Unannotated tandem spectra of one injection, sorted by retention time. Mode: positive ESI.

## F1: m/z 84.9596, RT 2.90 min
strong (> 30 %): 84.9597 | medium (5–30 %): 85.0396; 85.0760 | weak (≤ 5 %): 85.0283; 85.0472; 85.0646

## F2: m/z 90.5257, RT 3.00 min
strong (> 30 %): 79.0179; 88.0231

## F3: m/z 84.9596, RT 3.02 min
strong (> 30 %): 84.9597; 85.0648 | medium (5–30 %): 85.0396; 85.0760 | weak (≤ 5 %): 85.0285

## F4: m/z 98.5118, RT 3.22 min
strong (> 30 %): 87.0039 | medium (5–30 %): 81.0699; 90.9476; 96.0092 | weak (≤ 5 %): 85.8641

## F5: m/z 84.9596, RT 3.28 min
strong (> 30 %): 84.9597 | medium (5–30 %): 85.0397; 85.0760 | weak (≤ 5 %): 85.0284; 85.0653; 85.0840

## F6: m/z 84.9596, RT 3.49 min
strong (> 30 %): 84.9596 | weak (≤ 5 %): 82.0009

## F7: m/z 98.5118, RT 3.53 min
strong (> 30 %): 87.0039 | medium (5–30 %): 82.0656; 90.9478; 96.0095 | weak (≤ 5 %): 81.0700

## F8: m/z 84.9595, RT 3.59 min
strong (> 30 %): 84.9596 | medium (5–30 %): 85.0285; 85.0396; 85.0757 | weak (≤ 5 %): 85.0515; 85.0647

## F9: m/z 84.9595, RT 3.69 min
strong (> 30 %): 84.9596 | medium (5–30 %): 85.0394; 85.0758 | weak (≤ 5 %): 85.0284; 85.0474; 85.0645; 85.0840

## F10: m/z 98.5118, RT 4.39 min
strong (> 30 %): 87.0039 | medium (5–30 %): 77.9989; 90.9474; 96.0088

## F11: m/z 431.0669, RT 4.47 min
strong (> 30 %): 91.0572; 344.9758 | medium (5–30 %): 415.0358 | weak (≤ 5 %): 75.0261; 93.0364; 114.0732; 167.0548; 326.9637; 362.9870; 367.9919; 399.0058

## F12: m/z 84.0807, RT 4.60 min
strong (> 30 %): 84.0807 | medium (5–30 %): 75.4996

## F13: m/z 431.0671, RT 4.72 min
strong (> 30 %): 91.0572; 344.9759 | medium (5–30 %): 133.1012; 415.0363 | weak (≤ 5 %): 90.9765; 102.8927; 114.0731; 119.0853; 133.0650; 134.1043; 134.8803; 326.9693; 354.3878

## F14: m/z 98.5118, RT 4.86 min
strong (> 30 %): 87.0041 | medium (5–30 %): 80.0496; 81.0162; 88.0016; 90.9476

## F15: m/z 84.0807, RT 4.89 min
strong (> 30 %): 84.0444; 84.0806

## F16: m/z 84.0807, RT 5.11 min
strong (> 30 %): 84.0443; 84.0808 | medium (5–30 %): 84.0556 | weak (≤ 5 %): 84.5449

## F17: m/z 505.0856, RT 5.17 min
strong (> 30 %): 91.0572; 167.0551; 418.9944 | medium (5–30 %): 149.0445; 400.9834; 402.9632 | weak (≤ 5 %): 93.0364; 114.0732; 299.0605; 344.9749; 447.3448; 489.0549

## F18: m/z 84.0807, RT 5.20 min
strong (> 30 %): 84.0443; 84.0807 | medium (5–30 %): 84.0556

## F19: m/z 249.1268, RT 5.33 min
strong (> 30 %): 193.1219; 249.1273 | medium (5–30 %): 119.0851; 133.0645; 137.0594; 226.0432 | weak (≤ 5 %): 81.0332; 81.0697; 109.1002; 161.0964; 203.1778; 216.0925; 228.0206; 231.1155

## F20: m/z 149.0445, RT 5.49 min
strong (> 30 %): 121.0281 | medium (5–30 %): 91.0572; 93.0326; 111.0437; 149.0439 | weak (≤ 5 %): 98.0359

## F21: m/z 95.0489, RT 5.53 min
strong (> 30 %): 95.0490 | weak (≤ 5 %): 80.1349; 84.7766

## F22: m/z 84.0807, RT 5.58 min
strong (> 30 %): 84.0444; 84.0807 | medium (5–30 %): 84.0557; 84.0636

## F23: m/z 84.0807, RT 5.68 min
strong (> 30 %): 84.0443; 84.0807 | medium (5–30 %): 84.0555

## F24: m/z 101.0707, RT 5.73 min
strong (> 30 %): 101.0707 | medium (5–30 %): 96.0393

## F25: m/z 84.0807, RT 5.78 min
strong (> 30 %): 84.0807 | medium (5–30 %): 75.9471

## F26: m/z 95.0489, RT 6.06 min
strong (> 30 %): 95.0490 | weak (≤ 5 %): 93.0692

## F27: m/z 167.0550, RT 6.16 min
strong (> 30 %): 84.9596; 167.0551 | medium (5–30 %): 102.9700; 120.9805; 143.9965; 149.0446; 151.0236 | weak (≤ 5 %): 125.9860; 138.9912

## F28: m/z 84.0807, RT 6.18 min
strong (> 30 %): 84.0443; 84.0807 | medium (5–30 %): 84.0555

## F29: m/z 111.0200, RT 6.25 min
strong (> 30 %): 88.0042; 97.0093 | medium (5–30 %): 87.0040 | weak (≤ 5 %): 78.9988; 83.0603; 93.0448; 94.0288; 98.0061; 106.0146

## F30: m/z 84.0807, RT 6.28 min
strong (> 30 %): 84.0444; 84.0806 | medium (5–30 %): 83.9883; 84.0556

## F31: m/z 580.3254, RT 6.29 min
strong (> 30 %): 106.0649; 181.1221; 193.1095; 194.1171 | medium (5–30 %): 278.2105; 357.1950; 387.2154 | weak (≤ 5 %): 165.0905; 178.1394; 193.7840; 342.9006; 380.4486; 525.4489

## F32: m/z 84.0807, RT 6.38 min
strong (> 30 %): 84.0808 | medium (5–30 %): 81.7213

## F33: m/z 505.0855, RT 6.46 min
strong (> 30 %): 91.0572; 167.0551; 418.9945 | medium (5–30 %): 149.0446; 299.0612; 319.1092; 320.1111; 375.1721; 376.1748; 400.9837; 402.9641; 432.2369; 488.2977 | weak (≤ 5 %): 489.0536

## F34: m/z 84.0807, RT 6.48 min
strong (> 30 %): 84.0444; 84.0559; 84.0807

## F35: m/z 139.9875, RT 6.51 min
strong (> 30 %): 116.9717 | medium (5–30 %): 98.9608; 98.9836; 122.0316; 139.9875 | weak (≤ 5 %): 98.0597; 98.0711; 111.9686; 114.0887; 122.0695

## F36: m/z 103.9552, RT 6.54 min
strong (> 30 %): 86.0600 | medium (5–30 %): 97.0832

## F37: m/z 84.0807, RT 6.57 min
strong (> 30 %): 84.0443; 84.0556; 84.0807 | medium (5–30 %): 84.0636

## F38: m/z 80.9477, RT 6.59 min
strong (> 30 %): 80.9478; 81.0447 | medium (5–30 %): 81.0528; 81.0700

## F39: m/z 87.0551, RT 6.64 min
strong (> 30 %): 87.0552 | weak (≤ 5 %): 79.9505

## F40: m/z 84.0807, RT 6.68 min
strong (> 30 %): 84.0443; 84.0807 | medium (5–30 %): 84.0555; 84.0635

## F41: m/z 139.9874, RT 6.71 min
strong (> 30 %): 116.9717 | medium (5–30 %): 98.9609 | weak (≤ 5 %): 88.9522; 91.9145; 95.0601; 98.0603; 98.0710; 112.0758; 114.0882; 123.0552; 139.9879

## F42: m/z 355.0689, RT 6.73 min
strong (> 30 %): 91.0572; 285.0088; 355.0694 | medium (5–30 %): 80.9479; 90.9763; 268.9774; 303.0198; 308.9005 | weak (≤ 5 %): 82.9448; 93.0364; 114.0732; 218.8682; 276.8737; 293.1854

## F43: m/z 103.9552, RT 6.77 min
strong (> 30 %): 86.0598 | medium (5–30 %): 78.1092; 82.0240; 87.0439

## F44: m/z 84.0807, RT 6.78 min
strong (> 30 %): 84.0808 | weak (≤ 5 %): 75.0438

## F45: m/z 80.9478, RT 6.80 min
strong (> 30 %): 80.9478 | weak (≤ 5 %): 79.0544

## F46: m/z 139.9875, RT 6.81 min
strong (> 30 %): 116.9717 | medium (5–30 %): 98.9612; 139.9874 | weak (≤ 5 %): 98.0600; 98.0709; 112.0866; 113.0344; 123.0548

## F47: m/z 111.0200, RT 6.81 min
strong (> 30 %): 88.0041; 97.0094 | weak (≤ 5 %): 75.0456; 83.0488; 83.0603; 94.0283; 106.0146

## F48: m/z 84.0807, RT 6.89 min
strong (> 30 %): 84.0443; 84.0553; 84.0806 | medium (5–30 %): 84.0637 | weak (≤ 5 %): 83.1188

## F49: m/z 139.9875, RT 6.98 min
strong (> 30 %): 116.9716 | medium (5–30 %): 98.9611; 114.0888 | weak (≤ 5 %): 75.8877; 98.0709; 98.9839; 112.0755; 113.0343; 139.9872

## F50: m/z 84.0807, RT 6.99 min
strong (> 30 %): 84.0443; 84.0556; 84.0807 | medium (5–30 %): 84.0636

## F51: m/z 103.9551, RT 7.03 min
strong (> 30 %): 86.0599 | medium (5–30 %): 81.6789

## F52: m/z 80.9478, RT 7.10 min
strong (> 30 %): 80.9478 | weak (≤ 5 %): 79.0543

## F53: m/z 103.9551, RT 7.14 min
strong (> 30 %): 86.0599 | medium (5–30 %): 87.0439

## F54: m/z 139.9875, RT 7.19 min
strong (> 30 %): 116.9716 | medium (5–30 %): 98.9612; 139.9872 | weak (≤ 5 %): 88.9529; 95.0601; 98.0710; 112.0868; 114.0887; 122.0713

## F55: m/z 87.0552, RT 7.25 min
strong (> 30 %): 87.0552 | weak (≤ 5 %): 83.0938

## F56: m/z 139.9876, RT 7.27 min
strong (> 30 %): 116.9717 | medium (5–30 %): 98.9613; 139.9880 | weak (≤ 5 %): 98.0709; 98.9837; 122.0713

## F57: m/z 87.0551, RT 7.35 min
strong (> 30 %): 87.0552 | weak (≤ 5 %): 77.6454

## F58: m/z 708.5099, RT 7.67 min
strong (> 30 %): 439.2022; 495.2645; 551.3269; 607.3900; 663.4529 | medium (5–30 %): 327.0790; 383.1398 | weak (≤ 5 %): 108.1023; 118.0980; 225.1548; 266.2131; 307.1121; 442.8042; 551.4128

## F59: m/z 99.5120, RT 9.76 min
strong (> 30 %): 88.0042; 97.0094 | weak (≤ 5 %): 82.0286; 82.0651; 83.0854; 92.9481

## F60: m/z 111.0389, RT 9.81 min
strong (> 30 %): 88.0041; 97.0094 | medium (5–30 %): 79.0179; 87.0040 | weak (≤ 5 %): 77.9988; 78.9988; 83.0604; 90.9475; 94.0287; 96.0092; 98.9612; 99.0132; 100.0116; 106.0144

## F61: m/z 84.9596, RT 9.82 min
strong (> 30 %): 84.9597 | medium (5–30 %): 85.0396; 85.0758 | weak (≤ 5 %): 84.9114; 85.0472

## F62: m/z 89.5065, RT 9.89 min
strong (> 30 %): 87.0039 | medium (5–30 %): 77.9988

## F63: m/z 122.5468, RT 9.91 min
strong (> 30 %): 79.0179; 88.0230 | weak (≤ 5 %): 85.0178; 91.0540; 97.0281

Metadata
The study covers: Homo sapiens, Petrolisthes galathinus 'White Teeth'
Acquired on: Q Exactive
Extract: methanol-water (1:1)
Method: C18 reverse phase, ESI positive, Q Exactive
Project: phase2 1000 teeth
Accession: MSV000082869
